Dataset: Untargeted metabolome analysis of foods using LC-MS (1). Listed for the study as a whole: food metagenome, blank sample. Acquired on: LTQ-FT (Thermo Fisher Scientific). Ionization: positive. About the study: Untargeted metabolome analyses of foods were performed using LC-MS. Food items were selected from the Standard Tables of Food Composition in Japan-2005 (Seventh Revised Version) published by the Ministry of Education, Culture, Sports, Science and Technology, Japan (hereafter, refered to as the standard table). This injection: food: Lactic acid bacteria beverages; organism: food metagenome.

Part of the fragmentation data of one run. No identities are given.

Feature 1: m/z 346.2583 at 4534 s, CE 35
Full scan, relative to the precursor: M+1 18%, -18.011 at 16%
106.862 (2%)
110.969 (3%)
141.092 (4%)
147.185 (3%)
157.121 (2%)
159.085 (7%)
177.171 (3%)
189.062 (5%)
197.078 (5%)
205.261 (2%)
207.164 (7%)
210.939 (9%)
216.977 (3%)
221.147 (16%)
228.010 (7%)
234.850 (17%)
236.293 (3%)
241.292 (15%)
249.069 (4%)
253.265 (8%)
256.955 (3%)
264.331 (4%)
268.789 (6%)
275.269 (25%)
287.061 (3%)
289.238 (7%)
293.277 (24%)
305.075 (11%)
309.295 (7%)
310.251 (12%)
310.869 (13%)
314.902 (13%)
327.112 (2%)
328.257 (100%)
329.273 (12%)
336.702 (5%)

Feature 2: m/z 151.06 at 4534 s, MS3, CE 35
95.110 (84%)
122.948 (100%)

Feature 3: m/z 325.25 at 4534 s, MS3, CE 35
108.897 (4%)
126.513 (4%)
133.180 (3%)
137.105 (3%)
140.962 (3%)
142.979 (3%)
150.823 (3%)
154.072 (7%)
163.107 (3%)
168.974 (6%)
171.067 (21%)
185.159 (5%)
195.121 (4%)
196.573 (5%)
215.155 (3%)
219.352 (7%)
225.340 (4%)
243.121 (4%)
247.280 (74%)
251.346 (12%)
265.218 (15%)
279.552 (9%)
283.270 (9%)
289.202 (6%)
294.483 (6%)
305.051 (3%)
307.328 (100%)

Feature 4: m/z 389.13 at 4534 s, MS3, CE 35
342.159 (9%)
343.158 (21%)
356.199 (7%)
371.227 (2%)
373.106 (20%)
374.137 (100%)

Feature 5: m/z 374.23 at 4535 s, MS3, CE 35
166.158 (6%)
184.069 (3%)
210.976 (4%)
301.141 (5%)
302.188 (19%)
312.996 (9%)
314.507 (3%)
328.198 (50%)
330.257 (20%)
331.149 (42%)
344.183 (5%)
346.249 (98%)
356.200 (75%)
358.523 (21%)
359.205 (100%)
360.054 (2%)

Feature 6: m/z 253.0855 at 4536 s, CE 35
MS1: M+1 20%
103.111 (4%)
104.023 (3%)
106.919 (2%)
127.864 (3%)
128.962 (7%)
135.086 (2%)
150.933 (100%)
164.934 (5%)
169.040 (5%)
185.029 (2%)
189.240 (8%)
193.210 (14%)
194.939 (3%)
199.204 (3%)
207.049 (9%)
211.266 (6%)
217.134 (23%)
225.066 (18%)
226.032 (3%)
232.211 (10%)
235.043 (63%)
250.186 (3%)
251.236 (2%)

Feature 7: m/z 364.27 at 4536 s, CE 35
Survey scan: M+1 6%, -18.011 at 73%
111.004 (4%)
120.939 (5%)
124.980 (11%)
134.908 (3%)
137.097 (6%)
145.116 (3%)
147.055 (8%)
148.931 (7%)
153.153 (6%)
154.914 (7%)
159.194 (3%)
160.948 (4%)
170.952 (3%)
184.993 (5%)
199.071 (5%)
201.253 (2%)
205.216 (4%)
207.050 (6%)
218.913 (11%)
220.218 (6%)
235.047 (7%)
239.899 (7%)
241.244 (4%)
250.100 (3%)
259.273 (11%)
274.217 (6%)
286.848 (7%)
298.879 (5%)
303.251 (5%)
305.212 (10%)
307.200 (7%)
315.075 (19%)
328.886 (27%)
333.355 (12%)
346.122 (100%)
347.204 (46%)

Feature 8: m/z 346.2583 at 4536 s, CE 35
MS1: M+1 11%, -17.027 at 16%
108.903 (7%)
113.124 (5%)
147.125 (5%)
153.166 (8%)
155.093 (5%)
167.103 (18%)
173.025 (9%)
176.942 (11%)
183.073 (9%)
189.163 (5%)
192.939 (14%)
197.098 (8%)
203.212 (6%)
213.246 (19%)
218.778 (4%)
225.218 (6%)
233.267 (4%)
235.220 (20%)
241.165 (22%)
250.201 (7%)
253.285 (21%)
257.293 (21%)
269.332 (7%)
275.125 (48%)
279.250 (29%)
291.925 (12%)
293.297 (72%)
297.244 (30%)
300.151 (3%)
310.282 (12%)
310.882 (29%)
314.718 (8%)
318.243 (6%)
328.381 (100%)
329.125 (48%)
331.963 (8%)

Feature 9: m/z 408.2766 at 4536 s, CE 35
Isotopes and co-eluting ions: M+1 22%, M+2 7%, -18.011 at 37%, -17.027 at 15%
123.034 (3%)
151.040 (4%)
169.174 (4%)
197.214 (7%)
204.194 (4%)
213.184 (9%)
214.906 (9%)
222.032 (4%)
240.014 (4%)
240.995 (4%)
243.140 (4%)
245.062 (3%)
253.102 (9%)
257.243 (2%)
259.220 (2%)
265.262 (6%)
283.006 (3%)
295.331 (3%)
297.060 (5%)
297.735 (2%)
316.911 (6%)
319.085 (3%)
332.382 (2%)
334.293 (2%)
341.102 (14%)
346.429 (7%)
350.342 (5%)
351.404 (6%)
355.117 (26%)
359.108 (23%)
364.191 (8%)
372.442 (13%)
373.266 (6%)
377.177 (25%)
390.279 (100%)
391.299 (50%)

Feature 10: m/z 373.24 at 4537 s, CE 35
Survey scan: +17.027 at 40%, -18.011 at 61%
143.129 (5%)
153.039 (6%)
158.894 (8%)
171.093 (8%)
197.065 (4%)
217.276 (17%)
226.936 (4%)
239.209 (12%)
244.972 (5%)
259.225 (11%)
265.174 (10%)
279.281 (30%)
281.708 (10%)
283.164 (10%)
285.296 (26%)
289.361 (4%)
297.284 (3%)
298.991 (4%)
300.944 (6%)
306.994 (3%)
309.321 (4%)
311.376 (6%)
317.825 (12%)
327.248 (40%)
331.179 (18%)
332.283 (4%)
337.187 (22%)
346.127 (25%)
355.295 (100%)
358.249 (15%)
364.017 (27%)

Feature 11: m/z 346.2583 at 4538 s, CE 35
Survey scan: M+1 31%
122.047 (4%)
161.079 (3%)
169.167 (3%)
183.162 (6%)
191.068 (3%)
193.015 (7%)
209.241 (2%)
211.164 (3%)
220.930 (6%)
232.104 (3%)
235.004 (13%)
237.192 (2%)
239.119 (13%)
248.298 (3%)
251.291 (8%)
253.265 (12%)
257.143 (3%)
266.129 (5%)
267.065 (8%)
268.241 (5%)
269.225 (6%)
275.314 (27%)
279.167 (11%)
286.144 (2%)
293.223 (32%)
296.810 (29%)
299.124 (5%)
299.972 (4%)
311.027 (20%)
314.949 (5%)
319.266 (4%)
328.223 (100%)
329.097 (6%)

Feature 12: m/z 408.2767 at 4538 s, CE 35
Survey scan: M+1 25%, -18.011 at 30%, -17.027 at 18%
229.239 (4%)
253.085 (13%)
263.054 (4%)
265.193 (7%)
269.069 (8%)
287.174 (10%)
323.278 (18%)
332.174 (6%)
337.418 (11%)
341.235 (7%)
343.189 (27%)
348.416 (4%)
349.196 (11%)
355.195 (32%)
362.182 (4%)
364.209 (7%)
366.875 (12%)
372.853 (14%)
374.154 (20%)
390.327 (100%)
391.191 (58%)

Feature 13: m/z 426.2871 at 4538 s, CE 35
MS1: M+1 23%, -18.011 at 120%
143.162 (6%)
195.012 (5%)
197.033 (8%)
237.106 (21%)
243.135 (27%)
261.328 (9%)
262.085 (9%)
279.135 (17%)
319.169 (18%)
322.944 (10%)
343.098 (27%)
344.093 (21%)
374.833 (10%)
378.237 (17%)
380.158 (79%)
385.052 (8%)
391.093 (12%)
402.321 (12%)
407.857 (100%)
411.225 (25%)

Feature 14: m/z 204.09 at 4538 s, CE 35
83.934 (4%)
95.962 (14%)
96.953 (4%)
110.123 (2%)
113.939 (53%)
126.032 (44%)
126.972 (9%)
138.001 (25%)
143.896 (100%)
144.965 (3%)
149.954 (7%)
156.030 (21%)
162.059 (5%)
167.921 (95%)
174.049 (4%)
186.065 (42%)

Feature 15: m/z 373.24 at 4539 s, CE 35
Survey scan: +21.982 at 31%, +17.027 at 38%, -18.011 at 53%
116.990 (2%)
176.993 (3%)
184.910 (5%)
193.225 (7%)
229.241 (3%)
233.201 (3%)
243.035 (12%)
245.278 (3%)
265.077 (13%)
269.245 (6%)
273.103 (3%)
277.335 (4%)
279.279 (20%)
281.281 (9%)
283.192 (14%)
299.266 (8%)
301.304 (13%)
305.190 (3%)
313.703 (2%)
315.109 (3%)
324.339 (8%)
327.332 (6%)
330.323 (8%)
331.741 (10%)
337.238 (13%)
340.830 (6%)
345.258 (12%)
346.147 (3%)
354.654 (7%)
355.356 (100%)
356.204 (6%)
358.067 (43%)
359.189 (10%)

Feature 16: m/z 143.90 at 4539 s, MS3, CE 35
100.987 (5%)
125.943 (100%)

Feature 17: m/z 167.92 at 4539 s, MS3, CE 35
97.928 (4%)
107.830 (13%)
108.951 (8%)
109.994 (38%)
121.761 (7%)
125.956 (100%)
126.775 (7%)
137.994 (46%)
140.096 (12%)
149.989 (36%)

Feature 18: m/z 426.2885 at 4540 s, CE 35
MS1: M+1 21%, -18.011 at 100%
132.964 (37%)
209.061 (7%)
219.238 (12%)
245.264 (9%)
251.252 (9%)
263.225 (12%)
263.936 (5%)
272.266 (30%)
281.242 (34%)
293.243 (5%)
325.074 (12%)
356.893 (17%)
390.990 (59%)
395.204 (24%)
407.435 (8%)
408.286 (100%)
409.344 (68%)
411.187 (95%)
412.008 (27%)
414.888 (11%)
423.025 (9%)

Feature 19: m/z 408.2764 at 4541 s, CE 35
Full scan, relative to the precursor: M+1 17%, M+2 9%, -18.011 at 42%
156.969 (8%)
200.999 (3%)
213.056 (5%)
215.178 (8%)
223.283 (6%)
258.840 (3%)
269.324 (2%)
281.261 (10%)
283.217 (5%)
287.156 (11%)
292.355 (6%)
301.300 (3%)
317.279 (7%)
323.351 (5%)
332.655 (8%)
340.722 (7%)
351.338 (3%)
353.422 (3%)
355.218 (32%)
357.014 (3%)
359.293 (8%)
364.284 (9%)
373.250 (20%)
390.248 (100%)
391.214 (52%)
405.753 (13%)

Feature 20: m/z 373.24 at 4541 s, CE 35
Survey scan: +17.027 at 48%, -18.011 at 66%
110.913 (4%)
131.022 (6%)
155.159 (4%)
191.168 (3%)
210.971 (21%)
215.091 (12%)
227.274 (7%)
239.078 (7%)
243.209 (13%)
247.224 (2%)
259.314 (4%)
263.136 (4%)
265.121 (18%)
279.296 (25%)
282.721 (10%)
294.842 (6%)
298.990 (7%)
301.225 (8%)
311.167 (9%)
313.358 (9%)
315.222 (9%)
327.088 (19%)
329.224 (4%)
330.295 (13%)
331.786 (17%)
333.390 (22%)
337.251 (11%)
338.232 (3%)
341.156 (3%)
342.284 (16%)
345.249 (52%)
346.223 (8%)
355.389 (100%)
356.286 (23%)
358.218 (79%)
363.859 (9%)

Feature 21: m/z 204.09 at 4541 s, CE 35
84.077 (2%)
95.905 (13%)
114.013 (43%)
125.990 (44%)
126.896 (3%)
137.969 (22%)
143.959 (100%)
145.016 (6%)
150.056 (7%)
155.987 (17%)
162.034 (5%)
167.991 (92%)
186.049 (59%)

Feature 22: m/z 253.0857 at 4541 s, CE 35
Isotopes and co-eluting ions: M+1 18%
121.076 (1%)
151.017 (17%)
152.131 (12%)
164.881 (1%)
175.113 (3%)
186.905 (1%)
190.127 (7%)
192.978 (3%)
195.093 (2%)
196.017 (2%)
208.135 (6%)
209.168 (1%)
210.100 (4%)
210.836 (2%)
212.027 (7%)
217.228 (10%)
223.138 (5%)
224.030 (4%)
225.061 (9%)
235.017 (3%)
236.183 (14%)
237.017 (2%)
238.088 (7%)
239.219 (5%)
253.084 (100%)

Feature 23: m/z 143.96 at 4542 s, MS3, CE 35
126.057 (100%)

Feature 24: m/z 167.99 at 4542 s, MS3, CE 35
80.035 (10%)
98.753 (6%)
108.115 (31%)
109.226 (41%)
110.023 (76%)
111.954 (6%)
117.096 (6%)
121.751 (21%)
125.885 (100%)
127.027 (22%)
137.881 (94%)
140.129 (12%)
150.046 (53%)

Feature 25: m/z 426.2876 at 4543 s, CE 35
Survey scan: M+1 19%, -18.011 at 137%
132.847 (10%)
190.089 (7%)
190.902 (5%)
205.090 (9%)
209.212 (13%)
213.207 (25%)
215.195 (17%)
259.038 (8%)
278.341 (5%)
279.144 (5%)
279.772 (8%)
281.159 (4%)
282.883 (17%)
302.969 (5%)
307.255 (8%)
310.305 (6%)
313.057 (10%)
314.239 (7%)
327.082 (11%)
328.303 (23%)
339.266 (22%)
346.145 (4%)
348.279 (4%)
356.428 (5%)
357.291 (11%)
358.245 (9%)
365.292 (17%)
366.374 (13%)
368.341 (15%)
373.005 (5%)
390.216 (12%)
390.959 (9%)
398.467 (26%)
408.261 (100%)
409.222 (28%)
411.014 (29%)

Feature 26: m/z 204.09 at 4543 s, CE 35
95.935 (14%)
113.888 (58%)
125.937 (40%)
127.003 (7%)
138.011 (20%)
143.912 (100%)
144.942 (9%)
149.950 (5%)
156.114 (19%)
161.918 (4%)
167.987 (80%)
186.081 (40%)

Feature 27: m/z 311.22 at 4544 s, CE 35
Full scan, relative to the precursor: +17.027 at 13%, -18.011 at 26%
197.065 (3%)
247.177 (3%)
253.235 (5%)
275.266 (11%)
293.266 (100%)
301.736 (3%)

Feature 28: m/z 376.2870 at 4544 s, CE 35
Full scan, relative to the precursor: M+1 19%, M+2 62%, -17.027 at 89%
116.071 (10%)
130.958 (3%)
149.134 (7%)
157.185 (14%)
161.173 (9%)
168.931 (8%)
179.028 (5%)
182.967 (4%)
189.042 (3%)
193.191 (9%)
207.137 (6%)
215.090 (8%)
225.018 (4%)
228.939 (2%)
242.929 (5%)
247.182 (3%)
265.311 (3%)
272.969 (9%)
285.235 (14%)
290.341 (3%)
308.945 (8%)
313.208 (23%)
314.290 (15%)
322.967 (4%)
327.218 (32%)
330.870 (23%)
340.705 (39%)
341.387 (41%)
345.001 (17%)
349.115 (3%)
350.206 (4%)
359.233 (100%)
366.949 (25%)

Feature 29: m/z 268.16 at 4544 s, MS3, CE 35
212.031 (100%)
252.249 (7%)

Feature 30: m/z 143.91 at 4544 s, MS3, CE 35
80.948 (2%)
126.009 (100%)

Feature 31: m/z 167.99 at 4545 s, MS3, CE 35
80.838 (5%)
96.894 (3%)
97.865 (9%)
99.122 (8%)
108.208 (4%)
109.988 (23%)
122.077 (39%)
125.981 (100%)
138.035 (31%)
139.978 (3%)
150.086 (55%)

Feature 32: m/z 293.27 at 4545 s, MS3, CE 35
108.901 (6%)
112.539 (2%)
122.998 (6%)
130.922 (4%)
151.272 (6%)
158.955 (3%)
177.181 (12%)
179.049 (3%)
183.078 (7%)
191.065 (3%)
193.210 (4%)
195.285 (2%)
199.028 (2%)
203.071 (3%)
207.281 (8%)
209.070 (3%)
212.088 (5%)
215.606 (8%)
217.272 (5%)
231.295 (4%)
235.096 (23%)
239.289 (4%)
247.106 (10%)
249.006 (10%)
251.177 (6%)
257.083 (11%)
265.113 (27%)
275.259 (100%)

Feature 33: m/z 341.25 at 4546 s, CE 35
295.210 (3%)
305.264 (2%)
323.231 (100%)

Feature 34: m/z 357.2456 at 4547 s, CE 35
265.318 (8%)
298.889 (3%)
301.358 (3%)
310.314 (3%)
313.273 (3%)
315.275 (2%)
327.959 (2%)
341.312 (100%)
342.114 (3%)

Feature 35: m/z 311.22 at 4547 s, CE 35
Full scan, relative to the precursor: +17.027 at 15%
183.005 (6%)
216.232 (2%)
253.046 (4%)
265.232 (3%)
275.166 (16%)
293.258 (100%)

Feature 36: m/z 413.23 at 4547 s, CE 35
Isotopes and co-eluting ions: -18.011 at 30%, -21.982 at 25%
201.115 (7%)
217.098 (5%)
227.232 (7%)
236.964 (6%)
241.224 (25%)
243.169 (5%)
255.138 (10%)
263.322 (3%)
265.236 (13%)
269.208 (10%)
271.094 (15%)
283.280 (19%)
287.155 (4%)
291.178 (7%)
297.275 (16%)
299.129 (10%)
303.023 (4%)
309.201 (4%)
312.386 (6%)
313.094 (6%)
319.161 (6%)
325.256 (9%)
327.202 (7%)
330.967 (3%)
339.158 (3%)
341.421 (4%)
346.150 (5%)
354.407 (4%)
355.221 (4%)
367.304 (14%)
371.912 (9%)
377.240 (11%)
385.173 (3%)
393.406 (10%)
395.340 (100%)
396.301 (6%)

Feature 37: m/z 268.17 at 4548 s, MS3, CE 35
212.155 (100%)
252.207 (7%)

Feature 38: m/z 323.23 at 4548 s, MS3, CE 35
120.949 (25%)
128.921 (6%)
133.015 (12%)
135.205 (29%)
161.107 (4%)
164.925 (14%)
169.042 (25%)
171.033 (10%)
175.119 (28%)
177.385 (7%)
182.748 (19%)
196.708 (10%)
197.369 (15%)
205.207 (46%)
217.263 (5%)
225.435 (7%)
245.123 (20%)
247.205 (45%)
265.231 (5%)
267.322 (17%)
276.735 (13%)
281.391 (11%)
287.476 (12%)
295.158 (12%)
305.236 (100%)
307.454 (6%)

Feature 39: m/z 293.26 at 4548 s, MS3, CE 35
113.142 (3%)
136.997 (2%)
140.871 (7%)
183.310 (3%)
189.141 (7%)
191.099 (6%)
195.309 (3%)
197.286 (4%)
207.126 (3%)
215.171 (11%)
221.252 (9%)
235.246 (27%)
237.315 (6%)
247.236 (7%)
249.111 (5%)
251.447 (5%)
257.149 (9%)
265.279 (13%)
275.229 (100%)

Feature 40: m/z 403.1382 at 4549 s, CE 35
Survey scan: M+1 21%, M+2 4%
342.229 (6%)
355.257 (3%)
373.188 (49%)
374.244 (3%)
388.183 (100%)
389.219 (11%)
